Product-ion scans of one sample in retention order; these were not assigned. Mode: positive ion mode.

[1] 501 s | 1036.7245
133.0883	999
675.3451	693
1019.7756	530
1030.1616	530
841.4650	510
283.1735	469
431.3217	469
443.8397	469
594.6353	469
201.1044	428
633.3973	428
646.4585	428
307.0422	408
1026.4384	408
119.0850	387
369.1107	387
385.3512	387
402.2642	387
832.5552	387
1033.7281	387
1023.5940	286
1034.8087	286

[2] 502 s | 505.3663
496.8753	999
499.3494	474
497.3769	454
499.8543	152
133.0841	148
497.8751	130
177.1077	109
362.2214	102
370.7369	94
373.2094	75
500.3516	70
373.7168	68
253.2840	54
292.7446	52
124.0830	50
186.1270	50
199.1245	50
377.2163	49
481.2622	45
498.3839	45
142.0675	44
155.0977	44
289.1702	44
298.1714	44
336.2595	44
369.2751	44
500.3943	44
107.0846	42
131.0685	42
150.1365	42
362.7329	42
477.3332	42
495.8441	41

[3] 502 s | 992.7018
651.4017	999
99.0390	961
123.0818	961
165.1241	922
97.1036	884
177.1107	845
201.1101	807
211.1513	807
133.0852	768
328.2538	768
495.3528	768
653.2399	768
789.9801	768
193.1217	730
697.4612	730
703.8289	730
975.7139	730
989.7072	615
976.7202	576
989.6384	576
977.7117	500
988.7208	500

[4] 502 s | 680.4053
365.1333	999
337.1033	500
177.0880	254
341.2675	205
366.1360	187
111.0437	154
377.1954	138
105.0329	112
338.1038	109
367.1358	100
541.3708	73
342.2677	62
378.2047	59
178.0912	51
663.4081	45
106.0359	40
379.2108	36
505.2414	32
112.0456	27
299.7355	27
368.2290	27
117.0737	26
201.1131	26
646.4940	25
409.2285	24
129.0505	23
183.0992	23
294.2228	23
465.3040	23
123.0394	22
135.0358	22
235.0542	22
336.1643	22
390.2295	22
269.2114	21
343.2195	21

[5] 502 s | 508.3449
505.8863	999
497.3748	723
499.3517	569
496.8734	554
505.3893	517
500.3618	350
497.8712	250
506.3894	237
133.0844	206
370.7296	173
371.2332	154
499.8532	152
369.7834	126
177.1079	124
373.2086	116
488.8610	116
362.2193	113
134.0902	111
254.1422	111
373.7114	95
298.1646	93
493.3848	93
467.3562	90
333.1873	85
488.3685	85
498.3788	85
231.1899	82
481.2615	82
317.6959	77
494.4727	77
500.4902	75
166.0861	70
253.2840	70
498.1445	70

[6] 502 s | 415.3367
401.2209	999
105.0657	685
145.0954	647
123.0796	555
171.1156	537
177.0878	481
315.2908	481
391.2946	481
413.2939	481
109.0979	462
131.0836	444
185.1275	444
225.1596	444
247.1985	444
107.0867	426
163.0866	426
255.1607	426
399.3586	426
110.1053	407
155.0804	389
159.0871	389
161.0996	389
201.1073	389
211.2062	389
237.1590	389
304.2893	389
157.0977	370
241.1992	370
317.0725	370
413.1754	370
128.0564	352
161.1324	352
173.1363	352
197.1320	352
380.3447	352
402.2324	352

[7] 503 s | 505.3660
496.8769	999
497.3719	503
499.3540	358
497.8723	208
177.1134	177
362.2197	177
498.3816	177
499.8444	165
467.3503	134
488.3572	126
124.0742	106
378.9076	106
498.8709	106
116.0798	98
217.1915	98
320.2028	98
340.2044	94
117.0866	90
227.1149	90
133.0837	87
223.1089	87
373.2136	87
158.9593	83
210.1068	83
254.1391	83
399.8038	83
459.2938	83
333.1832	79
398.2311	79
502.2576	79
102.0652	75

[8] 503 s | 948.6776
931.6859	999
133.0839	705
117.0898	690
221.1364	485
151.1062	382
634.3286	382
529.3749	352
137.0509	338
221.0349	338
336.9923	338
381.2138	323
942.5234	323
114.0963	308
141.1614	308
197.2269	308
251.1686	308
331.1889	308
331.2287	294
443.2662	294
219.1325	279
385.3688	279
399.3706	279
487.3674	279
817.3318	279
883.3305	279
945.6878	279
533.3745	235
945.6400	235
946.5528	235
631.4180	220
341.3430	206
946.6943	206
933.6975	191

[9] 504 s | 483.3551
474.8580	999
477.3430	882
475.3624	469
133.0834	409
477.8381	324
141.1121	263
478.3411	226
351.6971	190
195.1427	178
349.2132	178
254.1391	166
481.2629	162
351.2002	158
475.8567	154
476.8709	138
467.4490	121
102.0692	109
474.3582	109
107.0847	105
199.1245	105
273.1797	105
391.3143	105
481.3892	105
340.2211	101
351.0263	101
480.2088	101
166.0861	97
177.1087	97
230.1512	97
412.9008	97
127.0752	93
188.1015	93
227.2078	93
331.1853	93
449.4290	93
480.3802	93

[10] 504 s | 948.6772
931.6837	999
932.6942	901
397.2430	822
111.1132	803
605.1978	587
421.2528	529
253.0848	509
97.0997	490
309.1843	490
131.0708	470
352.2082	470
117.0865	450
133.0850	431
175.0855	431
201.1299	431
302.8034	431
589.4594	431
608.4203	431
945.7161	431
946.4647	431
337.1348	411
413.2281	411
437.2093	411
491.4006	411
528.3234	411
541.8442	411
943.0670	411
221.1384	392
265.1604	392
311.1880	392
408.0672	392
465.3643	392
935.7241	392
313.2607	372
334.1989	372
353.2176	372

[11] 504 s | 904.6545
887.6576	999
888.6721	567
133.0848	522
337.1034	409
177.1109	341
896.1522	341
205.1195	261
275.2044	261
337.1311	261
355.2145	261
385.3436	261
579.4715	261
591.4208	261
107.0456	250
117.0909	250
165.9273	250
173.1494	250
175.0882	250
416.2933	250
541.4000	250
767.3843	250
560.3807	238
900.6951	238
98.1034	227
253.2905	227
335.1300	227
341.3424	227
423.2383	227
441.2343	227
512.3690	227
536.3371	227
620.4449	227
635.3581	227
645.3220	227
695.5568	227
887.8154	227

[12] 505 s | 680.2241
365.1340	999
337.1023	421
366.1365	290
338.1047	126
367.1398	44
177.0880	24
377.1941	24
341.2640	18
335.1809	16
379.2433	16
243.1020	13
573.4617	12
339.1035	12
213.1059	12
541.3583	12
243.1547	11
251.1182	11
337.0435	11
677.5457	11
233.1652	11
664.4485	11
672.9296	11
677.1860	11
203.1028	10
237.2265	10
337.1530	10
339.3433	10
407.2001	10
415.1258	10
603.4675	10

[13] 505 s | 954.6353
293.2231	999
552.3865	999
340.2191	961
425.3884	961
107.9608	923
124.9327	923
232.1796	884
532.3755	884
603.3650	884
836.9097	884
291.0905	846
357.2032	846
951.8119	846
255.2243	807
641.4641	807
742.4645	807
899.5776	807
951.1925	807
255.0687	769
260.1904	769
269.7174	769
431.1939	769
508.3716	769
573.4045	769
615.4237	769
722.3577	769
750.5257	769
952.6294	769
337.0946	730
901.6864	730
950.6296	615
952.5807	615
952.6995	577
951.7260	500

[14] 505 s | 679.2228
365.1334	999
337.1030	545
366.1357	338
338.1032	104
177.0891	98
367.1429	57
377.1868	41
361.2356	36
378.1882	32
379.2427	32
338.3405	28
366.8037	28
663.4158	27
107.0888	26
339.1033	26
355.2145	26
363.1877	26
254.1487	25
267.1539	25
364.9593	25
391.1414	24
95.0865	23
145.0691	23
285.2753	23
297.3071	23
505.2296	23
201.1056	22
351.2015	22
363.2424	22
366.0235	22
512.8823	22
243.1001	21
284.2654	21
323.2519	21
341.2657	21
368.2444	21

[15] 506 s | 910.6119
906.6972	999
907.6940	416
908.7217	369
419.2354	345
169.1932	309
337.2261	286
444.8374	286
833.5715	286
403.2181	262
619.4500	262
908.3504	262
123.0775	250
177.0876	250
201.1299	250
231.1900	250
132.0559	238
134.1018	238
283.1503	238
307.2689	238
405.2207	238
487.3148	238
547.3748	238
566.4133	238
661.2783	238
905.6950	238
907.9933	238
178.1160	226
295.2162	226
300.1626	226
309.1747	226
381.0198	226
655.4118	226
752.4224	226
631.4222	214
615.4084	202
337.1014	167

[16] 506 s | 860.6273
843.6376	999
265.1643	458
844.6459	308
385.3656	271
178.1239	252
221.1473	252
366.1871	252
129.0686	233
262.2212	233
177.1076	224
386.3629	224
418.7715	224
125.1351	215
133.0840	215
297.3174	215
519.3563	215
264.1629	205
366.1452	205
369.7874	205
464.3570	205
694.2781	205
858.6047	205
350.2075	196
624.5324	196
348.0899	187
399.2476	187
484.2868	187
755.5615	187
235.1427	177
260.0910	177
261.8961	177
343.2108	177
459.2769	177
517.3492	177
577.3151	177
700.4892	177

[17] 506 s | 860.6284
843.6351	999
844.6461	535
133.0819	442
177.1092	418
221.1343	271
845.6357	263
205.1252	209
523.3768	201
341.3537	186
367.2036	186
177.0853	178
283.0967	178
385.3606	178
519.3488	178
780.2261	178
117.0866	170
858.1048	170
249.1844	163
275.1978	163
393.3504	163
473.4105	163
517.4263	163
217.1564	155
261.1855	155
353.3023	155
516.9155	155
623.4795	155
706.5483	155
810.5538	155
811.3804	155
857.5568	155
95.0477	147
223.1267	147
267.0921	147
517.3947	147
694.5977	147

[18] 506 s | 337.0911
321.3185	999
335.2192	960
131.0845	587
184.1685	587
193.1936	490
207.2120	490
303.3000	490
322.2732	470
322.3138	470
304.3172	450
335.2975	431
142.1213	411
197.0846	392
279.2728	392
137.1301	372
233.2472	372

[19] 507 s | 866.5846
862.6716	999
863.6824	379
337.0963	315
864.6739	315
299.2333	222
203.0433	203
230.9633	203
240.0952	194
309.2901	194
525.3026	194
527.3232	194
529.2104	194
707.4417	194
863.7809	194
178.0868	185
222.1389	185
275.1945	185
276.2344	185
339.7463	185
685.5311	185
862.7820	185
175.0776	176
179.1443	176
218.9913	176
288.9168	176
365.1342	176
399.2516	176
599.3379	176
612.3843	176
734.7972	176
768.5138	176
831.6113	176
846.6328	157
845.6509	148
437.2631	139

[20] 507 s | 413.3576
395.3650	999
159.1131	685
396.3670	419
177.1232	245
217.1604	198
411.3609	194
199.1488	191
119.0822	174
133.1001	174
273.2179	174
111.1153	170
205.1555	167
117.0698	157
129.0705	153
173.1282	150
147.1143	147
213.1632	147
128.0601	143
297.2563	140
121.1026	136
248.2427	136
163.1070	133
353.3100	133
105.0324	130
191.1419	126
233.2219	123
177.0833	116
235.2444	116
161.1299	102
255.2098	102
157.0989	99
107.0873	95
123.1114	92
150.1000	89
162.1348	89
245.2270	89

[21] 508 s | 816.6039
799.6144	999
133.0860	303
800.6022	297
801.6340	247
221.1398	228
779.5540	228
353.2200	221
441.2620	221
227.1479	196
177.1075	190
117.0856	164
335.2463	164
199.0712	158
218.1594	158
387.3717	158
526.4512	158
136.1215	152
144.0746	152
134.1017	145
374.1969	145
378.3234	145
654.6008	145
783.4835	145
113.0453	139
379.3217	139
448.4002	139
459.0338	139
784.5746	139
125.0950	133
139.0716	133
175.1319	133
274.1546	133
421.3873	133
110.8743	126
147.1116	126
167.1897	126

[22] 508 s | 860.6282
843.6421	999
315.2061	790
211.1513	697
177.1055	674
771.4539	558
133.1043	511
247.1609	511
133.0811	488
153.0494	488
221.1354	488
228.1257	488
679.4227	488
694.5973	488
719.6668	488
844.6445	488
413.2401	465
137.0928	441
145.1026	441
232.8130	441
283.1736	441
366.1412	441
397.2239	441
468.3884	441
487.2839	441
548.3378	441
621.4257	441
771.5533	441
845.6592	441
857.4930	441
857.6851	441
858.0461	441
813.5945	395
857.5826	372
519.3522	325

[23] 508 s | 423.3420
327.2649	999
339.2642	414
217.1931	392
219.1717	348
135.1143	294
328.2690	262
203.1727	228
147.1133	225
285.2556	215
105.0688	209
405.3465	202
95.0836	196
191.1775	190
121.0994	187
313.2519	187
245.1867	177
123.1169	168
194.1629	155
91.0535	145
340.2649	142
109.0995	139
245.2306	136
273.2182	136
259.2043	123
163.1094	117
353.2748	117
201.1599	114
205.1931	111
211.1470	111
218.1976	111
257.1899	111
407.3497	111
232.1734	107
205.1551	104
231.2086	104
337.0925	101

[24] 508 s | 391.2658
149.0214	999
167.0320	236
121.0282	139
145.0988	105
279.1564	103
203.1764	97
251.0446	92
159.1134	81
168.0337	81
131.0798	70
107.0846	58
130.0757	58
147.1116	58
169.0302	56
115.0539	54
117.0715	54
152.0573	52
277.2794	52
287.2665	52
87.9628	49
109.0979	49
153.1281	49
179.0910	49
215.1802	49
95.0835	47
123.1124	47
175.0907	47
278.1011	47
292.0817	47
93.0368	45
133.0975	45
141.1094	45
199.0936	45
247.2328	45
122.0275	43
128.1104	43

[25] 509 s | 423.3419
327.2664	999
339.2693	714
219.1702	699
217.1903	628
231.2051	528
328.2693	528
205.1554	435
193.1604	421
123.1137	371
189.1643	357
201.1575	350
107.0850	328
149.0956	307
205.1924	307
109.1008	300
123.0796	300
133.0991	285
175.1429	264
131.0831	257
199.1441	257
340.2702	257
135.1135	250
285.2196	250
203.1771	236
409.3290	228
405.3417	221
145.0970	214
147.1144	214
187.1474	214
271.2017	207
149.1306	193
313.2500	193
286.2346	185
111.1143	178
177.1566	178
338.2818	178

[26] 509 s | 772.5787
755.5857	999
756.5868	522
757.5933	311
265.1583	261
365.1348	261
133.0849	251
610.5011	196
386.3562	161
361.1859	156
311.2112	146
337.1035	146
385.3531	146
756.4138	141
758.6409	136
257.0825	131
161.0947	126
261.1115	126
319.2002	126
340.1860	126
117.0893	120
338.1092	120
492.4984	120
769.5178	120
89.0551	115
139.1114	115
228.1297	115
292.2040	115
442.2244	115
155.1249	110
267.1570	110
363.2519	110
366.1450	110
535.4302	110
742.5671	110
770.5445	110
111.0398	105

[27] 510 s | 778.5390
774.6213	999
775.6240	845
757.5961	596
776.6094	538
117.0694	480
365.1346	480
145.0667	461
206.1059	461
123.0819	442
279.1665	442
393.2518	442
747.4951	442
337.1056	423
183.9527	403
366.1420	403
469.3572	403
289.2143	384
323.2554	384
489.2479	384
509.2596	384
616.4945	384
776.4766	384
107.0826	365
183.0317	365
221.1355	365
236.9204	365
297.3036	365
319.1471	365
410.2630	365
572.4576	365
689.4356	365
776.5222	346
111.0396	307

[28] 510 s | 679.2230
365.1333	999
337.1034	427
366.1378	189
338.1034	77
319.2004	23
363.2654	23
283.2607	22
335.2108	21
124.9683	18
355.2745	18
163.0765	17
202.0756	17
244.1043	17
287.2015	17
365.2428	17
664.4417	16
252.8762	16
445.9914	16
211.1485	15
367.1352	15
175.1276	14
209.1167	14
333.2183	14
340.1055	14
345.3135	14
423.0461	14
492.3575	14
663.4529	14
676.4847	14
177.0880	14
307.1853	14
325.1599	14
341.1696	14
423.2016	14
536.4891	14
187.1348	13

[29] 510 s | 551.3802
295.2264	999
540.4114	993
548.4264	588
548.9290	511
542.3879	500
542.8844	350
540.9094	316
277.2118	311
533.4437	311
115.1114	261
298.7280	255
173.1521	250
539.9104	244
541.4210	244
296.2296	239
549.4218	233
537.0004	227
289.2296	205
278.2131	200
93.0724	178
239.2303	166
272.7101	166
225.0852	161
549.3698	155
371.0961	150
417.7997	150
277.1439	144
147.1155	139
166.1349	139
359.2677	139
386.2887	139
107.0806	133
117.0888	133
123.0422	133
234.1742	133
290.2296	133

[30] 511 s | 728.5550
711.5582	999
712.5676	490
337.1007	321
133.0830	242
177.1099	237
341.3391	170
459.2842	127
713.5596	118
309.1906	111
117.0893	102
385.3665	84
111.1174	79
382.1113	79
221.1335	77
579.5080	75
483.3664	72
725.5707	68
478.3114	66
491.4224	66
570.4692	66
429.2971	61
442.2583	61
726.4991	61
218.0275	57
297.3211	57
313.2538	57
451.6524	57
105.0658	54
140.0699	54
365.1320	54
460.2878	54
222.1390	52
283.2139	52
327.2822	52
413.2485	52
667.5357	52

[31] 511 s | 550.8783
548.4250	999
539.9089	750
548.9254	746
540.4143	721
295.2260	455
173.1506	379
542.3892	367
540.9156	346
277.2161	299
115.1096	245
296.2255	240
233.1761	194
214.1521	181
312.2272	177
117.0886	173
269.7143	173
272.1928	173
543.8945	173
485.3420	160
270.2185	156
365.1353	152
451.3778	139
231.1951	135
390.2848	126
366.2937	118
510.3596	114
109.1021	110
241.1994	110
301.2142	110
543.0391	110
141.1119	105
294.7143	105
356.7756	105
547.9193	105

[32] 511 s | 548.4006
539.9103	999
540.4100	738
173.1516	483
542.3906	396
542.8945	396
295.2253	348
117.0902	206
231.1918	206
115.1102	201
543.3862	195
298.7376	185
277.2170	168
427.8195	157
115.8914	152
257.1815	152
263.1594	152
301.2150	147
414.9842	141
541.4059	141
109.0980	130
356.7639	130
506.0703	130
540.9351	130
299.7392	125
380.3605	125
174.1497	119
233.1805	119
485.3289	119
528.4791	119
540.8929	119
545.3745	119
135.1121	114

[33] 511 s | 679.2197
365.1340	999
337.1029	419
366.1356	358
338.1075	112
367.1427	51
677.4507	29
676.6230	26
368.1413	23
109.0980	22
232.1039	19
316.9914	19
365.2204	19
582.8939	19
661.5290	19
105.0311	18
251.1699	18
328.2649	18
338.2284	18
379.2391	18
183.2093	17
236.1957	17
493.3110	17
647.5363	17
660.2359	17
155.1300	16
177.0880	16
266.8453	16
385.2189	16
676.4932	16
153.0569	15
178.0921	15
391.2870	15
422.8582	15
598.4477	15
647.4705	15
477.3492	14

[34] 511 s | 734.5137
731.5883	999
731.4623	586
267.1572	573
732.4703	573
570.4670	533
575.3441	453
235.1610	360
201.1525	346
295.1855	346
267.1150	333
277.1903	333
467.3652	333
691.3268	333
139.1115	320
155.1226	320
221.1309	320
714.5723	320
731.5161	320
273.1930	306
337.1078	306
511.2673	306
219.2092	293
713.5730	293
107.0868	280
137.0906	280
259.1333	280
281.9206	280
333.2910	280
380.1628	280
242.9223	266
447.3024	266
718.4465	266
135.1144	253
248.9334	253
337.8508	253
367.2037	253

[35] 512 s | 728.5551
711.5596	999
712.5655	575
133.0869	553
337.1032	495
177.1112	441
227.1262	308
459.2801	294
341.3402	268
265.1597	236
453.2495	223
365.1301	196
221.1387	178
209.1165	170
338.1055	170
385.3622	161
239.2702	152
570.4697	152
297.3139	147
483.3771	147
568.4938	147
713.5621	147
623.5105	138
249.1047	134
709.5319	134
521.3782	129
163.1100	120
726.5074	120
310.1951	116
345.2284	116
125.0972	111
226.1721	107
679.5214	107
189.1692	103
250.1047	103
453.9070	103
475.2073	103

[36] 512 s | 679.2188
365.1329	999
337.1024	434
366.1366	227
338.1026	92
367.1382	51
283.2596	35
667.5279	31
593.3563	24
339.1069	22
331.2975	21
113.0559	20
383.1533	20
152.0500	19
186.1244	19
130.0281	18
273.1797	18
353.1865	17
676.6024	17
365.2251	16
426.3156	16
675.5137	16
179.0671	15
187.0776	15
327.1490	15
509.3807	15
111.0398	14
177.0851	14
214.1579	14
253.1924	14
370.3534	14
379.2483	14
407.2322	14
516.4318	14
592.4752	14
633.3525	14
133.0998	14

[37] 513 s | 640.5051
623.5069	999
624.5069	396
385.3655	149
371.2254	127
221.1315	116
177.1101	111
341.3356	105
133.0841	83
638.5123	83
337.0937	80
535.4487	75
191.1018	72
373.2592	72
429.3916	72
589.4707	72
161.1153	69
96.0856	64
311.2827	64
359.2162	64
421.3419	64
117.0909	61
215.1715	61
385.2196	61
425.3718	61
185.1086	58
265.1687	58
372.2322	58
625.5000	58
293.2211	55
325.1843	55
173.1520	53
227.1208	53
253.2872	53
319.2219	53
327.1489	53
391.2081	53

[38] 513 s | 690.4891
310.2767	999
267.1123	948
687.5046	819
687.5814	794
688.4986	794
145.0954	743
351.1120	691
669.4526	691
365.1363	640
604.8650	640
555.3763	615
243.1747	589
414.3969	589
267.1797	563
275.1120	563
282.9461	563
353.0705	563
484.3785	563
499.8988	563
677.3100	563
96.0505	538
139.0739	538
325.2673	538
342.3272	538
365.2250	538
687.9796	538
151.1467	512
281.0998	512
346.1229	512
356.1931	512
373.2015	512
505.2294	512
650.6611	512
676.5961	512
687.3591	512
141.1141	487

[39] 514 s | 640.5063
623.5076	999
624.5088	344
133.0837	204
341.3361	165
625.5123	145
177.1089	121
221.1368	103
385.3684	81
371.2246	77
253.2872	70
342.3426	69
265.1628	56
626.5210	53
134.0867	52
327.1955	45
637.4656	38
337.1004	38
283.1704	34
202.1265	32
372.2244	32
161.1135	31
309.1878	30
310.1859	28
353.2228	28
259.1685	27
429.4016	27
579.4749	27
297.3115	26
625.7901	26
491.4223	25
294.1889	24
175.1293	21
266.1651	21
299.3193	21
637.5453	21
169.1894	21

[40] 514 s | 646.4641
337.1015	999
642.5409	175
365.1301	156
627.3876	152
307.1470	142
643.4852	128
201.1271	123
214.1492	123
266.1799	123
134.0880	118
572.3530	118
265.1397	109
338.1065	109
423.3673	109
135.0820	104
187.1293	104
195.1301	104
276.1552	104
305.1286	104
409.3213	104
246.1525	99
261.1149	99
262.1955	99
439.3363	99
627.4507	99
644.4948	99
133.0827	95
141.0882	95
175.1355	95
309.2167	95
310.2804	95
339.0980	95
369.2523	95
413.1797	95
643.5487	95
193.0832	90

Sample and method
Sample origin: Homo sapiens
MS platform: maXis
Preparation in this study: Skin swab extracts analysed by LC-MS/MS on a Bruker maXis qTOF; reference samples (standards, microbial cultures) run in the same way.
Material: skin swab
Study: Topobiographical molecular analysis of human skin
